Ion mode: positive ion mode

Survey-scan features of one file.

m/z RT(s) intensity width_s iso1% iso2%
226.012 10 1.6e6 13 - -
199.029 16 3.3e6 9 - -
186.956 19 1.0e7 31 - -
227.983 23 3.6e7 28 - -
264.933 23 1.5e6 31 - -
169.977 23 1.4e6 19 - -
254.949 26 1.9e6 25 - -
113.992 26 1.6e6 19 - -
199.029 29 3.4e6 22 - -
303.884 29 3.4e6 25 - -
199.988 32 1.1e7 31 7 -
420.319 32 2.3e6 50 - -
182.985 35 5.1e6 13 - -
186.956 35 1.5e6 25 - -
226.012 35 1.4e6 13 - -
145.382 35 1.3e6 13 - -
227.983 38 4.0e7 54 6 -
223.988 38 1.9e6 19 - -
448.350 38 1.7e6 19 - -
199.988 41 1.0e7 16 7 -
182.985 41 6.2e6 47 - -
169.977 41 1.5e6 25 - -
264.933 45 1.8e6 13 - -
145.383 45 1.5e6 9 - -
199.988 48 1.1e7 13 - -
186.956 48 1.1e7 25 - -
419.316 48 7.9e6 47 - -
303.884 48 3.4e6 16 - -
254.949 48 1.6e6 13 - -
227.980 48 1.5e6 50 - -
226.012 51 1.9e6 13 - -
145.383 51 1.4e6 13 - -
286.881 51 1.4e6 31 - -
175.119 64 1.0e7 13 5 -
387.186 64 5.3e6 9 - -
213.075 64 3.4e6 13 - -
297.036 64 2.3e6 9 - -
175.118 64 2.1e6 13 13 -
175.119 70 1.3e7 16 4 -
523.187 82 4.5e6 13 - -
326.116 82 4.3e6 16 5 -
198.097 82 3.6e6 9 - -
145.383 82 1.4e6 44 - -
342.139 86 4.5e6 13 14 -
289.092 86 1.8e6 13 20 -
541.141 86 1.7e6 9 - -
520.169 89 7.4e6 19 20 -
505.176 89 5.3e6 19 17 -
487.165 89 3.2e6 16 17 -
178.052 89 3.1e6 19 - -
362.144 89 1.5e6 13 - -
145.383 89 1.4e6 13 - -
358.116 92 4.0e6 16 10 -
502.159 92 3.3e6 13 - -
682.222 92 2.4e6 16 - -
343.123 95 6.4e6 13 - -
443.123 95 3.0e6 25 37 -
370.083 95 3.0e6 16 35 -
524.149 95 2.1e6 16 44 -
362.097 95 1.9e6 16 24 -
451.109 98 3.0e6 16 34 -
613.162 98 2.6e6 13 45 -
532.136 98 2.4e6 16 36 -
434.118 98 1.5e6 16 - -
178.051 98 1.3e6 13 - -
361.078 101 7.5e6 16 5 12
353.091 101 4.6e6 16 - -
362.078 101 2.2e6 16 30 -
280.051 101 1.4e6 19 26 -
605.176 101 1.4e6 25 40 -
442.104 104 8.1e6 9 34 -
243.072 104 1.5e6 19 15 -
523.130 108 5.7e6 16 36 21
443.104 108 3.4e6 19 30 -
515.144 108 2.9e6 9 65 -
441.600 108 2.6e6 19 - -
522.627 108 1.9e6 16 - -
442.104 111 8.5e6 19 32 -
596.171 111 2.0e6 19 45 -
603.653 111 1.6e6 16 117 -
685.184 111 1.5e6 13 56 -
361.078 111 1.4e6 25 - -
145.381 111 1.3e6 19 - -
221.013 114 7.7e6 13 - -
434.118 114 4.5e6 19 37 -
332.562 114 2.1e6 13 - -
274.972 117 1.6e6 9 - -
307.083 120 8.9e6 13 - -
233.946 120 2.5e6 13 - -
229.975 120 1.6e6 16 - -
604.157 120 1.5e6 16 - -
227.983 123 7.1e6 9 - -
419.316 123 3.7e6 13 - -
186.956 123 3.6e6 9 - -
199.988 123 3.1e6 13 - -
447.347 123 2.1e6 13 - -
368.004 123 1.4e6 16 24 -
153.548 126 2.8e6 9 17 -
217.082 130 2.3e6 9 18 -
307.096 133 8.1e7 16 14 5
